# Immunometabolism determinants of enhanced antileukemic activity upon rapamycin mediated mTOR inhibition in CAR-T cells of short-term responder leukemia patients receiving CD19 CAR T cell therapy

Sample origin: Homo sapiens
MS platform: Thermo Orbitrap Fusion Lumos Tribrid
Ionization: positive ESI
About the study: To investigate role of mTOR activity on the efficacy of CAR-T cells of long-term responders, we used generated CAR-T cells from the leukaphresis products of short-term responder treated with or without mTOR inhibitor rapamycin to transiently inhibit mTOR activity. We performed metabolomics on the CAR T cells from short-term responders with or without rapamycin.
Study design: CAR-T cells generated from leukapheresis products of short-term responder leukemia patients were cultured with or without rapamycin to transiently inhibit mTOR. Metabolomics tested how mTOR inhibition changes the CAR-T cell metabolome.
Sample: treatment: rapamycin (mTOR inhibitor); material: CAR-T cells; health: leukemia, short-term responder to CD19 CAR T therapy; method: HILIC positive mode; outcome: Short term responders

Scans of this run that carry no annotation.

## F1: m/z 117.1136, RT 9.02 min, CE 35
m/z          Height
-------------------------
59.060       999
42.034       316

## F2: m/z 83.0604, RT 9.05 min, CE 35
m/z          Height
-------------------------
42.034       999

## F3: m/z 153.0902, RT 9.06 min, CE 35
m/z          Height
-------------------------
59.060       999
42.034       97

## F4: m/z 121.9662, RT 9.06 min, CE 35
m/z          Height
-------------------------
79.054       999
56.049       790
57.033       656
107.073      421
53.038       303
56.973       274
112.954      265
45.969       259

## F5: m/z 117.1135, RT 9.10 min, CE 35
m/z          Height
-------------------------
59.060       999
42.034       287

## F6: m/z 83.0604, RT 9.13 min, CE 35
m/z          Height
-------------------------
42.034       999

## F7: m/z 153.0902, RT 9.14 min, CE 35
m/z          Height
-------------------------
59.060       999
42.034       81

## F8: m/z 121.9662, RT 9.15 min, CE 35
m/z          Height
-------------------------
79.054       999
56.049       899
104.070      438
53.038       399
57.033       394
81.070       319
107.073      297
80.948       283

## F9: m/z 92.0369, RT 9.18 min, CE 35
m/z          Height
-------------------------
50.725       999
73.427       628
76.972       577
44.266       569
85.606       562
72.344       529
87.347       514
42.146       496
49.079       489
89.623       488
74.384       487
47.672       463

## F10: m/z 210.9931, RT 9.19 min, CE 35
m/z          Height
-------------------------
151.123      999
59.060       592
73.980       553
109.007      526
149.840      512
90.080       491

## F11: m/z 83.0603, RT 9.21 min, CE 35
m/z          Height
-------------------------
42.034       999

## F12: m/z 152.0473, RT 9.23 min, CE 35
m/z          Height
-------------------------
59.060       999
42.034       84

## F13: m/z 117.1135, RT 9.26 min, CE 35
m/z          Height
-------------------------
59.060       999
42.034       239

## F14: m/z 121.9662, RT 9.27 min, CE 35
m/z          Height
-------------------------
79.054       999
57.033       876
56.049       791
104.070      412
81.070       332
88.922       301
107.928      292
56.024       289

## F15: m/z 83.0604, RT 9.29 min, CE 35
m/z          Height
-------------------------
42.034       999

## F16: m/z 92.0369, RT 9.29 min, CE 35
m/z          Height
-------------------------
50.726       999
52.018       738
76.696       639
66.961       638
77.863       618
48.143       603

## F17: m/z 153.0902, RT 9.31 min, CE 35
m/z          Height
-------------------------
59.060       999
42.034       90

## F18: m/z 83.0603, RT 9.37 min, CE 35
m/z          Height
-------------------------
42.034       999

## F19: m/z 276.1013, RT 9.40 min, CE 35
m/z          Height
-------------------------
276.101      999
136.087      214
117.107      199
124.076      170
263.830      165
97.971       152

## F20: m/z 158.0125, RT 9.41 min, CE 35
m/z          Height
-------------------------
58.065       999
59.060       277
57.070       230
89.062       131

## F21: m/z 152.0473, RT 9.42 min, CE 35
m/z          Height
-------------------------
59.060       999
42.034       91

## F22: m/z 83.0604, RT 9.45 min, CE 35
m/z          Height
-------------------------
42.034       999

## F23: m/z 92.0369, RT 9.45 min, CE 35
m/z          Height
-------------------------
85.958       999
40.964       977
40.956       921
48.037       856

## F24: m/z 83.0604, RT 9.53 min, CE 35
m/z          Height
-------------------------
42.034       999

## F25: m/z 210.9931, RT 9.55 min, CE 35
m/z          Height
-------------------------
151.123      999
95.060       517
96.068       512
193.133      411
105.033      330
146.818      326
58.904       323

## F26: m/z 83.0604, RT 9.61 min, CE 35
m/z          Height
-------------------------
42.034       999

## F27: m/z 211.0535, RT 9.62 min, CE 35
m/z          Height
-------------------------
211.053      999
151.123      970
193.133      776
95.060       532
109.076      478
195.068      463
81.044       460
105.034      453
121.084      401
119.132      396

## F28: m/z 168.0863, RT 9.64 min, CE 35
m/z          Height
-------------------------
122.087      999
105.061      313
121.084      135
104.057      75
95.076       49

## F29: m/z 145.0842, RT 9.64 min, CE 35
m/z          Height
-------------------------
104.057      999
62.929       979
121.966      311
103.955      166
96.052       129
95.049       86
78.042       57
77.038       37

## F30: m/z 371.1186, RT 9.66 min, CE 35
m/z          Height
-------------------------
59.060       999
91.057       606
73.047       488
111.044      458
58.055       447
294.914      432
283.107      428
272.336      427
122.944      422
267.160      402
82.057       344
